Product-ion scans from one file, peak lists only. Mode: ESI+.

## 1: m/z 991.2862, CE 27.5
69.0343 / 21
81.0342 / 12
83.0498 / 20
91.0548 / 200
111.0444 / 20
119.0494 / 321
121.0288 / 14
132.0206 / 15
145.0287 / 20
147.0441 / 264
153.0182 / 54
157.0397 / 21
167.0708 / 23
171.0292 / 22
175.0390 / 469
179.0701 / 24
207.0652 / 999
208.0683 / 15
271.0600 / 985
272.0633 / 19
353.1232 / 112
369.1185 / 13

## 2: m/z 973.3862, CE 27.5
411.1456 / 30
412.1544 / 24
425.1631 / 54
426.1698 / 43
439.1320 / 54
440.1910 / 31
441.1928 / 204
453.1515 / 70
454.1609 / 24
467.1718 / 155
468.1778 / 71
469.1876 / 93
481.1477 / 115
482.1530 / 28
496.1729 / 66
497.1844 / 23
555.2243 / 157
583.2188 / 999
584.2214 / 114
615.2442 / 64
643.2396 / 495
644.2422 / 45

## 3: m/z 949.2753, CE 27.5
69.0343 / 12
91.0548 / 10
119.0494 / 31
147.0440 / 45
153.0182 / 45
171.0290 / 10
207.0652 / 18
271.0599 / 999
272.0633 / 17
293.1020 / 17
433.1129 / 12

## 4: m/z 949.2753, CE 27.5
69.0343 / 13
119.0494 / 27
147.0441 / 45
153.0182 / 42
171.0288 / 10
207.0652 / 18
271.0600 / 999
272.0632 / 21
293.1021 / 18
433.1123 / 10

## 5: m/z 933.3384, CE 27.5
71.0499 / 40
81.0341 / 28
81.0706 / 29
85.0290 / 53
91.0548 / 19
105.0702 / 16
109.0287 / 28
119.0495 / 17
127.0390 / 27
147.1169 / 30
153.0182 / 30
165.1274 / 18
229.1434 / 18
271.0600 / 999
272.0635 / 27
283.0598 / 22
313.0710 / 18
379.0815 / 27
625.2281 / 35
751.2593 / 48
769.2704 / 23
787.2815 / 33

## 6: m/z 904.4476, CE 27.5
67.0551 / 140
85.0654 / 110
91.0548 / 48
131.0493 / 45
147.0442 / 96
159.0439 / 58
175.0391 / 999
177.0547 / 64
187.0391 / 284
189.0546 / 66
199.0388 / 67
201.0542 / 52
226.0626 / 71
229.0860 / 246
231.1012 / 64
241.0860 / 218
243.1019 / 212
247.0967 / 599
255.0999 / 52
295.1329 / 89
313.1431 / 259
331.1541 / 312

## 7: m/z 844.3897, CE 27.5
67.0551 / 131
85.0654 / 89
147.0440 / 87
159.0441 / 54
175.0390 / 999
177.0545 / 81
187.0390 / 245
189.0546 / 71
199.0392 / 56
201.0544 / 51
203.0340 / 48
226.0627 / 54
229.0859 / 294
231.1014 / 88
241.0858 / 205
243.1016 / 231
247.0965 / 781
255.1014 / 43
259.0963 / 60
295.1326 / 75
313.1432 / 266
331.1539 / 490

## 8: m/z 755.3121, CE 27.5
70.0659 / 53
207.0651 / 82
220.0973 / 69
251.0816 / 80
253.0974 / 66
267.1126 / 82
271.0597 / 72
279.0766 / 164
281.0920 / 172
295.1077 / 142
309.0865 / 77
315.0971 / 127
325.1181 / 61
341.1136 / 215
347.1243 / 53
368.1003 / 383
369.1080 / 659
387.1185 / 93
400.1263 / 101
401.1341 / 441
534.1857 / 117
566.2134 / 999

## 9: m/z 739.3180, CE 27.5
122.0603 / 10
129.0547 / 15
138.0914 / 11
144.0445 / 26
150.0550 / 16
152.0706 / 107
162.0551 / 11
165.0786 / 92
166.0861 / 46
172.0393 / 145
182.0811 / 46
200.0921 / 20
204.0656 / 264
207.0658 / 17
211.0840 / 31
226.1073 / 999
227.1104 / 11
273.1237 / 10
287.0550 / 59
333.1445 / 101
351.1555 / 31
357.1441 / 48

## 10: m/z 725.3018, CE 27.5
71.0499 / 43
85.0290 / 50
122.0604 / 17
144.0446 / 24
152.0706 / 231
153.0181 / 32
166.0864 / 86
172.0393 / 155
182.0813 / 74
190.0499 / 24
194.0813 / 295
204.0656 / 275
212.0917 / 253
271.0600 / 999
272.0635 / 48
301.1186 / 24
319.1274 / 21
323.1019 / 18
325.1185 / 36
333.1442 / 39
357.1443 / 48
579.1699 / 41

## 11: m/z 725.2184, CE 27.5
56.9656 / 304
98.9758 / 835
116.9862 / 639
128.9861 / 339
134.9966 / 292
146.9964 / 267
158.9965 / 353
170.9965 / 275
177.0072 / 591
189.0072 / 460
201.0071 / 713
219.0177 / 722
237.0282 / 390
253.1111 / 272
261.0283 / 999
271.1216 / 323
279.0388 / 732
297.1014 / 233
315.1117 / 237
321.0494 / 415
441.0907 / 813
485.0815 / 343

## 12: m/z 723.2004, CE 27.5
56.9656 / 281
98.9758 / 655
116.9862 / 502
128.9860 / 241
134.9965 / 255
146.9965 / 199
158.9965 / 362
170.9964 / 243
177.0071 / 508
189.0072 / 420
201.0071 / 598
219.0177 / 664
237.0280 / 335
243.0176 / 237
261.0281 / 999
269.1059 / 215
279.0387 / 699
295.0854 / 260
313.0959 / 274
321.0491 / 383
441.0916 / 848
485.0812 / 378

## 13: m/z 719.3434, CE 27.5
223.1234 / 21
225.1384 / 34
237.1386 / 26
249.1389 / 22
251.0819 / 32
417.1682 / 45
418.1775 / 30
432.1964 / 33
433.2000 / 62
445.1674 / 25
447.2195 / 151
475.2125 / 277
476.2180 / 64
503.2017 / 35
535.2335 / 179
547.2332 / 37
561.2501 / 80
562.2585 / 45
563.2652 / 30
621.2698 / 113
622.2783 / 999
623.2811 / 69

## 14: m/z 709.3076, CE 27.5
110.0967 / 27
120.0808 / 28
136.0759 / 31
138.0913 / 54
166.0862 / 61
204.0657 / 25
207.0648 / 31
237.1024 / 29
253.0975 / 24
265.0967 / 40
279.1129 / 48
283.1076 / 27
311.1027 / 35
327.1339 / 51
335.1027 / 30
339.1338 / 236
355.1287 / 73
367.1286 / 109
399.1555 / 34
520.2079 / 77
552.2339 / 999
553.2375 / 41

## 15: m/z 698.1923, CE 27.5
245.0685 / 28
273.0630 / 283
288.0865 / 999
289.0901 / 23
359.2329 / 26
450.1390 / 15
492.1515 / 17
536.1398 / 274
698.1917 / 23

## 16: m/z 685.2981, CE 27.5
57.0707 / 11
67.0550 / 12
81.0704 / 12
94.0394 / 13
197.0214 / 19
198.0291 / 62
227.0324 / 13
227.2005 / 13
230.0197 / 14
239.0674 / 11
267.1600 / 14
268.0706 / 69
269.0786 / 95
286.0811 / 16
313.2747 / 18
337.1404 / 75
343.1520 / 18
353.1364 / 20
371.1466 / 576
372.1531 / 13
617.2350 / 70
685.2979 / 999

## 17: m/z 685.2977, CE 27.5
111.0419 / 14
188.0441 / 31
198.0288 / 36
214.0235 / 34
227.0316 / 85
257.0782 / 44
268.0712 / 17
286.0811 / 43
287.0891 / 114
313.2740 / 10
321.1106 / 12
335.1271 / 11
337.1409 / 58
353.1359 / 258
355.1516 / 206
527.1665 / 34
528.1790 / 14
557.1790 / 38
560.1641 / 46
616.2274 / 105
617.2361 / 51
685.2979 / 999

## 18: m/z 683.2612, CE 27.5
67.0550 / 11
83.0863 / 10
159.0521 / 13
284.0453 / 26
284.9176 / 11
353.1151 / 48
369.1099 / 141
543.1421 / 25
614.1905 / 96
615.1974 / 93
646.1819 / 23
683.2612 / 999

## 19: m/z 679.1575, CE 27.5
105.0339 / 999
119.0192 / 511
143.0189 / 316
145.0346 / 216
155.0187 / 208
161.0295 / 430
173.0295 / 382
181.0343 / 182
185.0294 / 490
197.0297 / 199
199.0455 / 270
203.0402 / 167
223.0452 / 922
245.0507 / 895
307.0658 / 151
325.0768 / 198
337.1007 / 362
379.0490 / 196
397.0602 / 319
481.0829 / 241
499.0926 / 289
661.1445 / 146

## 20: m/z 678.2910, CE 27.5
223.1217 / 74
431.1862 / 113
433.2444 / 98
444.1905 / 74
459.2173 / 673
460.2257 / 152
461.2358 / 114
475.2123 / 246
519.2358 / 104
547.2725 / 342
561.2463 / 240
563.2601 / 78
589.2474 / 81
593.2407 / 169
595.2571 / 76
606.2858 / 999
621.2732 / 380
622.2808 / 609
623.2747 / 108
638.2681 / 166
650.2905 / 93
678.2896 / 108

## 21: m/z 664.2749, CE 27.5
67.0550 / 61
120.0447 / 95
175.0390 / 579
181.0886 / 68
182.0963 / 73
187.0390 / 116
194.0966 / 65
203.0340 / 159
229.0857 / 81
231.0288 / 999
233.0443 / 161
241.0858 / 100
243.1025 / 69
247.0965 / 171
299.0909 / 128
299.1188 / 56
311.1181 / 82
313.1429 / 123
325.1335 / 240
331.1539 / 101
381.1964 / 342
399.1700 / 315

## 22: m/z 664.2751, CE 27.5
67.0550 / 187
85.0654 / 115
91.0546 / 53
147.0441 / 77
159.0447 / 60
175.0390 / 969
176.0426 / 138
187.0391 / 165
203.0337 / 181
218.0210 / 235
229.0859 / 161
230.0891 / 60
231.0287 / 941
233.0445 / 999
241.0856 / 107
243.1024 / 72
247.0966 / 419
248.1000 / 138
299.0912 / 123
313.1424 / 135
317.1017 / 328
331.1541 / 86

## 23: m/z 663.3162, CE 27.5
67.0551 / 52
69.0707 / 74
81.0704 / 33
85.0652 / 40
91.0548 / 71
131.0492 / 36
147.0443 / 116
159.0440 / 48
163.0387 / 36
175.0391 / 999
176.0429 / 62
187.0392 / 149
189.0551 / 38
201.0543 / 43
229.0860 / 325
241.0860 / 67
243.1019 / 62
247.0966 / 698
248.0995 / 56
259.0960 / 39
313.1420 / 67
331.1536 / 59

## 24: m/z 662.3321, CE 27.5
55.0550 / 37
67.0550 / 67
69.0707 / 86
85.0654 / 41
147.0442 / 132
159.0442 / 52
175.0390 / 999
177.0549 / 75
187.0391 / 157
189.0549 / 80
201.0547 / 57
226.0630 / 35
229.0860 / 281
231.1015 / 69
241.0866 / 82
243.1015 / 76
247.0965 / 668
259.0959 / 69
295.1322 / 45
313.1420 / 114
315.1591 / 298
331.1536 / 91

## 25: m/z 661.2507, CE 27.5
175.0386 / 103
247.0962 / 72
337.1071 / 109
429.1567 / 59
431.1729 / 240
443.1719 / 70
444.1843 / 75
457.1494 / 272
471.1651 / 92
472.1742 / 169
482.1558 / 121
496.1757 / 102
497.1818 / 367
498.1851 / 59
524.1650 / 97
556.1951 / 358
569.2031 / 84
597.2014 / 114
618.2324 / 384
619.2393 / 256
629.2241 / 765
661.2487 / 999

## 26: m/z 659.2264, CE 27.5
67.0549 / 218
70.0547 / 128
71.0328 / 312
93.0704 / 138
106.9390 / 127
136.0614 / 195
293.2125 / 240
297.1319 / 157
330.8536 / 185
386.1663 / 150
468.8856 / 160
620.2609 / 157
659.2255 / 999

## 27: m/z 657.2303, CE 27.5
67.0550 / 10
69.0706 / 5
79.0550 / 6
81.0341 / 6
81.0705 / 8
91.0546 / 6
93.0700 / 5
95.0859 / 5
125.0971 / 5
224.0078 / 39
225.0151 / 6
227.0312 / 11
228.0392 / 5
267.0274 / 13
269.0782 / 8
297.0740 / 21
309.0743 / 12
327.0838 / 194
328.0866 / 6
353.1360 / 76
397.1237 / 20
657.2300 / 999

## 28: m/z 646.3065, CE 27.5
70.0659 / 690
81.0343 / 15
81.0704 / 12
86.0971 / 10
91.0547 / 13
95.0860 / 18
108.0448 / 16
110.0717 / 41
116.0709 / 999
127.0391 / 21
128.0708 / 15
147.0440 / 11
161.1325 / 11
162.0549 / 18
207.0657 / 11
213.0907 / 19
255.1380 / 51
315.1590 / 115
426.1911 / 12
462.2147 / 15
480.2256 / 26
646.3130 / 23

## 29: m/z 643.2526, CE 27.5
54.8907 / 7
55.0550 / 9
57.9657 / 8
67.0549 / 19
71.0500 / 12
79.0550 / 12
81.0704 / 12
83.0863 / 8
93.0708 / 12
95.0860 / 11
107.0862 / 11
119.0863 / 10
131.0870 / 8
135.9781 / 7
199.1485 / 8
234.0795 / 8
241.0859 / 8
439.4172 / 8
625.4438 / 9
643.2524 / 999

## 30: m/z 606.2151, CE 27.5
58.0660 / 43
70.0659 / 59
85.0289 / 19
91.0548 / 198
102.0375 / 20
116.0711 / 28
119.0494 / 308
147.0441 / 284
149.0745 / 81
157.0397 / 27
175.0391 / 547
179.0704 / 33
207.0653 / 999
247.0966 / 21
261.1268 / 51
265.1070 / 25
278.1023 / 66
346.1331 / 20
355.1321 / 254
467.1841 / 74
476.1520 / 97
588.2025 / 44

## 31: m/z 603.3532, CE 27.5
70.0660 / 803
81.0705 / 865
93.0703 / 675
95.0861 / 723
105.0704 / 871
107.0860 / 621
119.0861 / 765
131.0860 / 660
133.1011 / 692
145.1015 / 715
149.0239 / 719
157.1013 / 859
159.1171 / 641
171.1167 / 658
193.0488 / 723
200.2013 / 999
212.1646 / 991
213.1677 / 637
272.1857 / 715
273.1896 / 727
441.3050 / 834
483.3111 / 859

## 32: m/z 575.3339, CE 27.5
50.0000 / 10
76.0737 / 9
83.0484 / 10
99.8818 / 9
134.8803 / 9
146.1577 / 10
174.9347 / 8
198.0297 / 20
213.0146 / 11
227.0322 / 30
228.0407 / 30
241.0484 / 10
249.9275 / 9
279.7391 / 9
297.0732 / 153
353.1346 / 48
394.2025 / 9
474.9264 / 10
502.0001 / 9
575.3342 / 999

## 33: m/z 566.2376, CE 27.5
85.0289 / 55
135.0443 / 47
147.0440 / 56
171.0807 / 44
173.0962 / 238
185.0963 / 89
189.0910 / 684
201.0910 / 296
213.0906 / 130
215.1077 / 90
227.1427 / 59
231.1011 / 132
243.1011 / 111
255.1381 / 450
261.1126 / 123
273.1485 / 226
291.1145 / 669
297.1498 / 61
309.1249 / 155
315.1590 / 321
351.1354 / 667
369.1463 / 999

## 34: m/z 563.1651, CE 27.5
56.9656 / 400
98.9758 / 999
110.9755 / 165
116.9862 / 880
128.9860 / 301
134.9966 / 528
146.9966 / 285
158.9966 / 378
170.9965 / 187
177.0072 / 836
189.0071 / 495
207.0178 / 299
219.0177 / 212
237.0283 / 266
253.1114 / 465
271.1218 / 530
279.0389 / 350
297.1009 / 430
315.1114 / 430
323.0290 / 263
339.1117 / 422
357.1225 / 195

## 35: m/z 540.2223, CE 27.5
60.0452 / 12
61.0114 / 21
70.0659 / 31
72.0452 / 216
72.0816 / 13
78.0379 / 56
84.0813 / 10
85.0290 / 15
86.0970 / 14
88.0221 / 18
100.0398 / 999
102.0376 / 91
120.0480 / 17
131.0636 / 51
132.0478 / 56
149.0744 / 615
177.0545 / 18
248.1063 / 43
261.1269 / 137
279.1380 / 26
410.1585 / 64
522.2082 / 18

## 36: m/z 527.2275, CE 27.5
67.0551 / 573
69.0342 / 332
79.0549 / 425
81.0342 / 372
81.0705 / 514
91.0548 / 633
93.0703 / 434
95.0495 / 365
99.0447 / 549
105.0702 / 665
107.0857 / 359
117.0701 / 349
119.0861 / 363
125.0237 / 665
128.0619 / 313
129.0699 / 307
143.0859 / 758
145.1011 / 413
157.1011 / 378
171.0802 / 739
467.2058 / 320
527.2224 / 999

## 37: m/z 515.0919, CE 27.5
56.9656 / 541
98.9758 / 999
110.9756 / 397
116.9862 / 491
128.9860 / 503
146.9964 / 335
158.9966 / 460
170.9964 / 363
177.0071 / 310
189.0071 / 394
190.9864 / 448
201.0072 / 669
208.9969 / 569
219.0175 / 706
232.9966 / 461
237.0282 / 532
261.0282 / 633
279.0389 / 468
321.0492 / 366
335.0265 / 349
353.0383 / 451
515.0889 / 709

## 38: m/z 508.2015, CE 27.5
56.9654 / 14
58.0659 / 16
98.9759 / 23
100.1125 / 32
144.1019 / 33
166.0840 / 999
167.0875 / 13
184.0821 / 10
202.0925 / 83
219.0185 / 12
226.0924 / 400
227.0934 / 21
237.0283 / 19
238.0925 / 36
242.0706 / 18
243.0199 / 10
244.1030 / 172
256.1030 / 20
268.1031 / 10
286.1133 / 56
328.1232 / 13
448.2025 / 10

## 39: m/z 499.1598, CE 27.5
68.9980 / 10
81.0705 / 10
85.0291 / 17
121.0286 / 54
145.0646 / 11
163.0385 / 12
201.0545 / 37
307.0600 / 24
319.0965 / 78
321.0758 / 44
322.0832 / 59
336.0628 / 10
337.1068 / 999
338.1108 / 30

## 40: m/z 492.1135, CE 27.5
69.0343 / 12
85.0291 / 10
110.0970 / 10
120.0811 / 10
165.0910 / 36
170.0599 / 10
188.0705 / 13
198.0551 / 40
226.0496 / 16
244.0604 / 999
245.0636 / 26
327.1331 / 23
339.1338 / 29
448.1237 / 28
492.1128 / 177

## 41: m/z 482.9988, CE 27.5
98.9758 / 149
116.9862 / 146
134.9967 / 112
232.9663 / 124
234.9979 / 75
250.9775 / 166
256.9664 / 160
258.9988 / 71
274.9772 / 663
277.0080 / 95
282.9994 / 66
292.9874 / 194
298.9774 / 500
301.0104 / 148
316.9880 / 999
317.9889 / 63
416.9893 / 110
422.9774 / 62
440.9890 / 601
441.9895 / 61
458.9997 / 963
460.0011 / 96

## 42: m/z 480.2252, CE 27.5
70.0689 / 10
105.0338 / 10
480.2258 / 999

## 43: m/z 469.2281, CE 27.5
55.0552 / 31
84.0814 / 28
91.0548 / 180
95.0498 / 49
104.0500 / 41
105.0339 / 999
106.0372 / 41
134.0602 / 43
162.0915 / 344
176.1071 / 59
198.0614 / 34
234.0978 / 31
252.1084 / 36
263.1238 / 42
323.1246 / 50
336.2074 / 28
337.1401 / 69
341.1349 / 135
355.1502 / 151
356.1525 / 41
388.6861 / 65
469.2288 / 964

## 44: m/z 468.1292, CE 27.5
67.0547 / 22
81.0702 / 26
85.0289 / 19
91.0544 / 20
93.0706 / 17
95.0857 / 20
105.0701 / 22
107.0857 / 27
109.1016 / 14
131.0855 / 15
145.1010 / 20
201.0422 / 58
216.0657 / 22
229.0367 / 45
244.0606 / 979
245.0648 / 26
270.0753 / 14
272.0554 / 999
273.0620 / 111
274.0714 / 64
450.1167 / 43
468.1295 / 905

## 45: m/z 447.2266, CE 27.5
55.0551 / 40
67.0551 / 45
79.0549 / 39
81.0342 / 31
81.0705 / 52
91.0546 / 42
93.0702 / 33
95.0863 / 39
107.0859 / 36
119.0858 / 27
120.0446 / 83
130.0653 / 107
132.0445 / 60
145.1012 / 26
146.0602 / 46
158.0602 / 286
167.0730 / 27
172.1116 / 34
182.0965 / 99
200.1071 / 999
285.0759 / 53
347.1377 / 43

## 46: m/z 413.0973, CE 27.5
56.9656 / 106
98.9758 / 967
116.9862 / 392
128.9860 / 94
131.0017 / 101
134.9967 / 108
143.0015 / 137
149.0123 / 128
158.9966 / 467
161.0122 / 148
170.9963 / 72
173.0121 / 71
177.0072 / 376
189.0072 / 96
209.0334 / 185
219.0175 / 284
227.0440 / 118
237.0285 / 225
281.0538 / 117
353.0755 / 999
371.0860 / 596
413.0970 / 139

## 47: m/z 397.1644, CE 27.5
67.0550 / 334
81.0342 / 412
91.0549 / 199
95.0133 / 491
95.0497 / 999
105.0703 / 234
129.0701 / 215
143.0856 / 297
145.0650 / 204
157.1009 / 210
169.1015 / 231
171.0804 / 211
181.1012 / 246
209.0960 / 239
249.1279 / 231
333.1471 / 266
337.1431 / 568
351.1586 / 254
353.1744 / 312
361.1429 / 335
379.1521 / 354
397.1612 / 689

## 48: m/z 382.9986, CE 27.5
56.9656 / 89
71.9526 / 17
98.9758 / 681
116.9862 / 653
134.9966 / 450
140.0020 / 26
153.0071 / 81
158.0125 / 30
234.9981 / 27
240.9863 / 55
258.9976 / 530
259.9992 / 36
277.0081 / 999
278.0101 / 63
282.0132 / 40
282.9977 / 19
295.0199 / 14
300.0241 / 71
301.0092 / 42
302.0111 / 18
317.9887 / 12
359.9999 / 12

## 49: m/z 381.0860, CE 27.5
56.9657 / 999
98.9758 / 370
115.0070 / 219
116.9862 / 272
133.0174 / 212
134.9965 / 128
159.0331 / 126
160.0758 / 220
177.0433 / 211
208.0144 / 162
219.0176 / 123
226.0248 / 231
237.0276 / 265
250.0249 / 320
251.0955 / 426
268.0354 / 232
269.1061 / 950
277.0749 / 476
295.0854 / 833
313.0959 / 563
321.0854 / 336
339.0971 / 248

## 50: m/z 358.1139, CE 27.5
55.9352 / 70
57.0708 / 67
67.0551 / 79
85.0654 / 89
131.0494 / 67
147.0441 / 120
175.0391 / 438
177.0547 / 71
187.0392 / 176
189.0545 / 88
199.0391 / 175
229.0861 / 70
241.0861 / 79
247.0965 / 79
264.9791 / 64
274.1071 / 76
280.0565 / 74
280.9738 / 83
316.0847 / 297
319.0261 / 109
333.0417 / 89
358.1135 / 999

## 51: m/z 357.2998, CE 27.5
55.0551 / 711
57.0343 / 198
57.0708 / 402
67.0550 / 774
69.0707 / 999
71.0864 / 282
79.0549 / 448
81.0705 / 895
83.0861 / 665
85.1018 / 179
93.0705 / 675
95.0861 / 823
97.0653 / 305
97.1016 / 455
107.0859 / 511
109.1016 / 455
121.1014 / 858
135.1169 / 722
149.1324 / 337
247.2422 / 880
265.2527 / 627
339.2892 / 491

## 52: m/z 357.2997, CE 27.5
55.0551 / 678
57.0708 / 381
67.0551 / 735
69.0707 / 999
71.0861 / 246
79.0549 / 564
81.0706 / 874
83.0862 / 673
85.1018 / 222
93.0704 / 658
95.0861 / 755
97.0651 / 331
97.1015 / 475
107.0858 / 535
109.1015 / 428
111.0807 / 184
121.1014 / 777
135.1169 / 672
149.1323 / 294
247.2416 / 639
265.2523 / 627
339.2902 / 452

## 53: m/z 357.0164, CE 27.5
56.9657 / 757
84.9603 / 638
98.9758 / 687
116.9861 / 332
124.9911 / 262
131.0016 / 191
143.0016 / 535
144.9809 / 231
149.0121 / 358
161.0121 / 451
162.9916 / 209
177.0092 / 254
201.0078 / 363
219.0198 / 418
264.9689 / 214
269.0354 / 794
282.9795 / 846
287.0461 / 226
300.9877 / 652
301.0165 / 302
333.0492 / 225
357.0130 / 999

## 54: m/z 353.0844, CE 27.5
56.9656 / 265
98.9755 / 285
100.9917 / 192
110.9755 / 162
120.1609 / 141
177.0070 / 159
190.9865 / 330
208.9971 / 304
353.0840 / 999

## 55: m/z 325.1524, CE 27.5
69.9473 / 10
182.0579 / 999
183.0615 / 17

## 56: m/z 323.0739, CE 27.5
71.0494 / 109
98.9759 / 116
119.0195 / 55
161.0297 / 96
173.0303 / 67
182.0587 / 50
203.0422 / 46
233.0512 / 54
323.0744 / 999

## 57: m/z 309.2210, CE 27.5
55.0551 / 315
67.0551 / 452
69.0707 / 281
79.0549 / 413
81.0706 / 610
91.0548 / 468
93.0704 / 722
95.0496 / 609
95.0860 / 499
105.0703 / 911
107.0859 / 480
109.1016 / 295
119.0857 / 680
121.1014 / 999
131.0858 / 460
133.1012 / 448
143.0856 / 306
145.1011 / 495
157.1013 / 437
159.1170 / 392
171.1169 / 247
309.2192 / 995

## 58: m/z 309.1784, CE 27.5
98.9759 / 10
100.1127 / 24
166.0840 / 999
167.0876 / 10
309.1783 / 90

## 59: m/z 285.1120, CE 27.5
57.0708 / 109
165.0701 / 159
167.0858 / 118
169.1011 / 120
178.0779 / 358
179.0854 / 162
183.0807 / 104
193.1015 / 458
195.0807 / 384
197.0963 / 208
206.0726 / 295
209.0966 / 97
210.1038 / 172
211.1125 / 118
221.0963 / 985
225.0912 / 157
239.1077 / 136
240.1146 / 529
249.0912 / 999
267.1015 / 519
270.1043 / 133
285.1095 / 565

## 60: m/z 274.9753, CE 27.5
56.9657 / 80
98.9758 / 599
101.0087 / 240
116.9862 / 369
119.0192 / 808
127.0241 / 112
134.9964 / 140
137.0296 / 219
145.0346 / 622
157.0347 / 120
161.0296 / 104
169.0346 / 611
171.0502 / 138
185.0295 / 280
187.0452 / 999
197.0296 / 156
203.0399 / 98
205.0560 / 138
215.0402 / 193
229.0557 / 516
247.0663 / 325
274.9752 / 424

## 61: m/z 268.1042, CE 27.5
136.0618 / 999
268.1048 / 53

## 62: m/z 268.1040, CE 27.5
136.0619 / 999
268.1040 / 42

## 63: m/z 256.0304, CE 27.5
56.9656 / 103
57.0344 / 62
69.0343 / 55
73.0291 / 46
85.0290 / 96
97.0289 / 44
98.9758 / 85
115.0243 / 140
116.9862 / 79
119.0191 / 103
124.0395 / 999
133.0346 / 118
134.9966 / 55
142.0349 / 73
143.0190 / 43
145.0346 / 43
161.0294 / 68
189.0242 / 46
212.0406 / 56
233.0143 / 134
251.0249 / 387
256.0302 / 306

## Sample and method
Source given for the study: Citrus trifoliata
Mass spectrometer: Q Exactive
Study: Reference metabolome of Citrus trifoliata, several tissues, redundant spectra removed
